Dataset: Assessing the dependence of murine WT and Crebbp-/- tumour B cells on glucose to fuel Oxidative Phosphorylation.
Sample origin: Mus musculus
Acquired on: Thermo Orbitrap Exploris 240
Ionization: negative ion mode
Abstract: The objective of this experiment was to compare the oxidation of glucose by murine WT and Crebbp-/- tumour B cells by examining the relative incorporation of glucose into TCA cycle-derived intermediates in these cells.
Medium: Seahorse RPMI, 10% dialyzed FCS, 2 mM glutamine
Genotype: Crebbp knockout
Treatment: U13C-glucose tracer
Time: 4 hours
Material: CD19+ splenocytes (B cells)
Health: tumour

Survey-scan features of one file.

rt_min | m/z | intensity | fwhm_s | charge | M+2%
2.61 | 281.151 | 1.0e5 | 8 | - | -
2.61 | 151.040 | 9.8e4 | 5 | - | -
2.61 | 97.041 | 9.7e4 | 8 | - | -
2.61 | 141.021 | 9.4e4 | 12 | - | -
2.61 | 312.145 | 9.2e4 | 5 | - | -
2.61 | 229.072 | 9.0e4 | 7 | - | -
2.61 | 241.181 | 8.4e4 | 19 | - | -
2.61 | 102.038 | 8.1e4 | 10 | - | -
2.63 | 468.239 | 8.0e5 | 4 | 2 | -
2.63 | 177.023 | 6.5e5 | 3 | - | -
2.63 | 205.064 | 3.3e5 | 6 | - | -
2.63 | 136.991 | 2.0e5 | 11 | - | -
2.63 | 137.036 | 1.8e5 | 4 | - | -
2.63 | 600.242 | 1.8e5 | 3 | - | -
2.63 | 156.067 | 1.6e5 | 5 | - | -
2.63 | 497.241 | 1.5e5 | 3 | - | -
2.63 | 469.744 | 1.3e5 | 4 | - | -
2.63 | 226.930 | 1.2e5 | 5 | - | -
2.63 | 145.051 | 9.0e4 | 8 | - | -
2.63 | 155.044 | 8.6e4 | 23 | - | -
2.63 | 239.202 | 8.1e4 | 24 | - | -
2.63 | 203.056 | 7.4e4 | 6 | - | -
2.63 | 195.066 | 6.4e4 | 9 | - | -
2.63 | 225.044 | 6.1e4 | 18 | - | -
2.63 | 642.092 | 5.7e4 | 134 | - | -
2.63 | 191.035 | 4.9e4 | 15 | - | -
2.63 | 286.010 | 4.7e4 | 284 | - | -
2.64 | 165.058 | 1.2e5 | 5 | - | -
2.64 | 283.032 | 6.7e4 | 199 | - | -
2.66 | 372.126 | 2.0e5 | 6 | 1 | -
2.66 | 605.258 | 1.1e5 | 6 | - | -
2.67 | 454.317 | 2.0e5 | 13 | 1 | -
2.67 | 106.041 | 1.7e5 | 5 | - | -
2.67 | 178.054 | 3.9e4 | 16 | - | -
2.67 | 195.997 | 3.8e4 | 188 | - | -
2.69 | 254.698 | 1.1e5 | 12 | - | -
2.70 | 357.047 | 1.7e5 | 11 | - | -
2.70 | 165.021 | 1.1e5 | 6 | - | -
2.72 | 501.665 | 6.1e4 | 11 | - | -
2.74 | 213.012 | 1.9e5 | 11 | 2 | -
2.75 | 271.228 | 5.1e4 | 69 | - | -
2.78 | 169.098 | 5.5e5 | 10 | - | -
2.81 | 426.286 | 4.7e5 | 19 | 1 | -
2.83 | 178.051 | 5.5e5 | 5 | - | -
2.83 | 531.347 | 4.9e4 | 18 | - | -
2.84 | 165.058 | 1.3e5 | 26 | - | -
2.86 | 90.019 | 7.6e5 | 9 | - | -
2.86 | 169.098 | 6.1e5 | 32 | - | -
2.86 | 87.009 | 5.5e5 | 12 | 1 | 9
2.86 | 179.035 | 8.2e4 | 12 | - | -
2.88 | 207.066 | 4.7e4 | 20 | - | -
2.89 | 118.051 | 3.8e4 | 64 | - | -
2.91 | 355.098 | 2.7e5 | 83 | - | -
2.91 | 180.057 | 6.7e4 | 6 | - | -
2.91 | 527.133 | 4.4e4 | 54 | - | -
2.92 | 505.151 | 4.3e4 | 64 | - | -
2.94 | 165.021 | 1.0e5 | 72 | - | -
2.94 | 76.988 | 5.9e4 | 9 | - | -
2.95 | 79.957 | 9.0e4 | 7 | - | -
2.95 | 134.061 | 8.9e4 | 10 | - | -
2.95 | 185.013 | 6.1e4 | 7 | - | -
2.95 | 253.086 | 3.9e4 | 186 | - | -
2.97 | 290.029 | 9.5e4 | 65 | - | -
2.99 | 218.103 | 8.0e5 | 10 | 1 | -
2.99 | 73.030 | 5.7e5 | 130 | - | -
2.99 | 166.050 | 6.9e4 | 22 | - | -
3.00 | 106.041 | 4.2e5 | 4 | - | -
3.00 | 159.066 | 3.5e5 | 7 | - | -
3.00 | 83.025 | 1.1e5 | 4 | - | -
3.00 | 110.976 | 8.1e4 | 7 | - | -
3.00 | 91.030 | 7.6e4 | 4 | - | -
3.00 | 105.046 | 4.6e4 | 8 | - | -
3.05 | 213.108 | 5.1e4 | 10 | - | -
3.06 | 312.011 | 7.0e4 | 63 | - | -
3.06 | 395.090 | 4.7e4 | 60 | - | -
3.06 | 332.065 | 4.1e4 | 153 | - | -
3.16 | 106.041 | 3.7e5 | 4 | - | -
3.16 | 83.025 | 1.1e5 | 4 | - | -
3.19 | 377.106 | 7.0e4 | 12 | - | -
3.20 | 80.965 | 7.9e5 | 9 | - | -
3.20 | 76.988 | 5.1e4 | 8 | - | -
3.22 | 79.957 | 9.5e4 | 14 | - | -
3.22 | 339.983 | 6.0e4 | 10 | - | -
3.22 | 188.000 | 4.2e4 | 13 | - | -
3.24 | 149.108 | 6.1e5 | 31 | - | -
3.27 | 103.040 | 4.4e4 | 22 | - | -
3.28 | 92.035 | 4.6e5 | 6 | - | -
3.31 | 165.058 | 1.1e5 | 6 | - | -
3.35 | 196.029 | 8.3e4 | 11 | - | -
3.36 | 181.051 | 6.2e5 | 11 | 1 | -
3.36 | 146.046 | 5.0e4 | 14 | - | -
3.38 | 80.965 | 7.7e5 | 13 | - | -
3.38 | 89.024 | 7.2e5 | 7 | - | -
3.38 | 160.062 | 4.2e4 | 22 | - | -
3.39 | 130.051 | 7.6e4 | 19 | - | -
3.42 | 170.997 | 7.2e5 | 40 | - | -
3.42 | 165.058 | 1.1e5 | 8 | - | -
3.49 | 302.074 | 4.2e4 | 14 | - | -
3.52 | 79.957 | 8.0e4 | 11 | - | -
3.52 | 211.010 | 4.2e4 | 234 | - | -
